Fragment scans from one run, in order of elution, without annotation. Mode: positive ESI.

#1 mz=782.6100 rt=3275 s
m/z (Th), Int.
184.0090, 263
391.3174, 189
392.2945, 454
420.3254, 76
421.3447, 77
599.5505, 179
602.6300, 131
641.6186, 860
723.5592, 999
764.6536, 103

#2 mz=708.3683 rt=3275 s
m/z (Th), Int.
95.0856, 27
184.0732, 999
185.0768, 291
186.0777, 138

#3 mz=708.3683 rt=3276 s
m/z (Th), Int.
183.9831, 999
185.0157, 300
186.1264, 170
266.1734, 94
351.2495, 96
397.4649, 147
566.6179, 61
567.5706, 420
584.7040, 110
690.6548, 131

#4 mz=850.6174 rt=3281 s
m/z (Th), Int.
95.0855, 31
119.0854, 24
124.9998, 21
184.0732, 999
203.1790, 25
349.3459, 26
423.3833, 122
709.6120, 92

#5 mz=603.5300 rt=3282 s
m/z (Th), Int.
263.2284, 301
264.3097, 192
265.2398, 999
267.3037, 169
319.2581, 349
321.2816, 205
339.3019, 235
341.2973, 677
529.5371, 229
585.6078, 394

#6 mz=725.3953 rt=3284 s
m/z (Th), Int.
333.3676, 258
339.9781, 178
351.3342, 999
352.0107, 37
708.3074, 515

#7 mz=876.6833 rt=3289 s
m/z (Th), Int.
184.0450, 463
577.5491, 189
603.7008, 76
691.7735, 62
735.6988, 999
736.6970, 24
745.6609, 32
808.6890, 31
817.6409, 49
859.8427, 24

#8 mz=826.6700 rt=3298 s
m/z (Th), Int.
184.0351, 349
627.5897, 284
683.6348, 32
684.6991, 43
685.6783, 999
767.5894, 47

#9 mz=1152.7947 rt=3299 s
m/z (Th), Int.
630.6918, 25
648.7358, 195
666.7040, 21
810.8925, 34
972.8829, 146
990.9538, 26
1134.8724, 999
1135.8713, 24

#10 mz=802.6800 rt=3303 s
m/z (Th), Int.
184.0566, 214
185.0241, 31
603.6100, 27
640.6725, 999
641.3086, 45
659.6644, 21
660.6893, 35
661.6711, 272
759.5995, 86
784.7336, 27

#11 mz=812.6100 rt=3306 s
m/z (Th), Int.
184.0464, 428
605.6641, 41
627.5976, 999
629.5976, 59
650.7303, 678
671.6710, 82
725.6860, 48
752.6467, 206
753.6263, 474
756.6611, 84

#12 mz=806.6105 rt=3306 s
m/z (Th), Int.
184.0733, 999
322.3465, 36
359.2560, 29
387.2888, 193
420.3234, 52

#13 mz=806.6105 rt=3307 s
m/z (Th), Int.
184.0137, 187
359.2368, 67
387.2817, 332
392.3641, 58
420.3237, 999
446.3525, 168
448.3768, 336
665.5884, 164
747.5582, 113
788.6804, 190

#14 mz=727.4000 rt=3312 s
m/z (Th), Int.
333.4139, 252
335.3755, 188
341.9737, 188
351.3746, 909
353.3792, 636
364.3023, 306
365.2982, 201
668.6064, 329
709.7494, 280
710.4932, 999

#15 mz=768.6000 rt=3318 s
m/z (Th), Int.
184.0042, 295
587.6445, 25
627.5638, 999
628.2656, 33
709.5594, 168
725.5655, 37

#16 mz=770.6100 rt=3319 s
m/z (Th), Int.
184.0415, 973
378.2641, 124
379.3288, 87
392.2957, 244
393.3767, 60
628.6234, 55
629.5839, 999
711.5859, 787
727.5501, 100
752.6550, 92

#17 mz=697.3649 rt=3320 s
m/z (Th), Int.
305.3718, 151
311.2575, 223
312.2637, 95
323.2995, 999
339.9553, 227
573.5605, 125
641.4866, 279
678.8958, 115
679.7319, 468
680.4069, 602

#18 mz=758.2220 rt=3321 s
m/z (Th), Int.
149.0447, 408
184.0732, 999
221.0842, 264
225.0426, 205
281.0508, 511
299.0613, 761
341.0173, 272
355.0694, 268
359.0280, 578
415.0361, 332

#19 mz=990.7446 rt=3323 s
m/z (Th), Int.
631.7430, 139
648.6976, 334
691.7256, 199
717.7163, 146
854.7539, 195
905.5370, 192
972.9088, 999
973.8329, 309
980.1795, 236
981.7814, 151

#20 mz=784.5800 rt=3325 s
m/z (Th), Int.
184.0519, 999
392.3004, 140
393.3289, 149
420.3573, 78
421.3404, 121
622.6912, 145
643.6751, 541
724.5756, 388
725.5615, 507
766.6809, 99

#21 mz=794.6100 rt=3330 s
m/z (Th), Int.
184.0063, 999
184.9200, 41
361.2389, 83
434.3278, 404
523.4745, 80
613.6455, 41
632.6784, 75
653.5795, 711
735.5632, 303
776.5553, 73

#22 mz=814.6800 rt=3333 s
m/z (Th), Int.
184.0304, 999
185.0056, 90
629.6617, 381
634.7332, 59
651.7405, 59
652.7040, 259
673.7022, 124
755.0011, 48
755.7092, 48
796.7418, 447

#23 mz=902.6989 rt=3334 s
m/z (Th), Int.
184.0001, 999
592.5118, 78
603.5735, 146
719.6663, 55
761.6776, 28
766.5203, 21
782.6351, 43
843.7915, 22
884.8834, 28
885.7774, 96

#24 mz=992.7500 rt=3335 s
m/z (Th), Int.
635.6753, 474
649.1666, 332
650.5418, 439
668.6733, 239
774.7616, 280
792.7604, 644
856.7032, 552
947.8161, 360
974.8265, 787
975.7343, 999

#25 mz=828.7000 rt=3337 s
m/z (Th), Int.
184.0141, 999
184.9952, 156
629.5757, 155
648.7317, 38
666.6973, 537
687.6422, 134
769.5580, 160
785.5819, 66
809.7938, 33
810.7593, 314

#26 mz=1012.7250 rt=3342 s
m/z (Th), Int.
850.7497, 999
851.7503, 449

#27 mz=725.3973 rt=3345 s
m/z (Th), Int.
333.3232, 261
339.9683, 190
351.3419, 999
361.2698, 56
362.2470, 70
364.2359, 207
365.2650, 160
666.4990, 56
707.7280, 115
708.3931, 427

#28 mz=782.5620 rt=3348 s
m/z (Th), Int.
184.0067, 355
363.2676, 75
391.3150, 123
392.2933, 307
420.3274, 309
599.5274, 186
602.6108, 62
641.6223, 262
723.5132, 999
764.6297, 102

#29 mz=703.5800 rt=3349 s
m/z (Th), Int.
184.0130, 999
339.2849, 90
340.2986, 113
364.2655, 415
365.2654, 370
393.3070, 20
685.6341, 301

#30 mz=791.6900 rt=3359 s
m/z (Th), Int.
184.0194, 999
185.0090, 244
186.0159, 78
605.5917, 23
606.6020, 236
650.5906, 47
732.6772, 24
772.7688, 31
773.7456, 82

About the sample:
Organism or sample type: Homo sapiens
MS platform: LTQ Orbitrap Velos
Preparation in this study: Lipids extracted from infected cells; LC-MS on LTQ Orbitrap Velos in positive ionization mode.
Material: cells
Treatment: icSARS-CoV delta ORF6 mutant infection
Method: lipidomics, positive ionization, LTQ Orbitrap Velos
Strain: 2B4
Time: 24 h post-infection
Dose: MOI 5
Title: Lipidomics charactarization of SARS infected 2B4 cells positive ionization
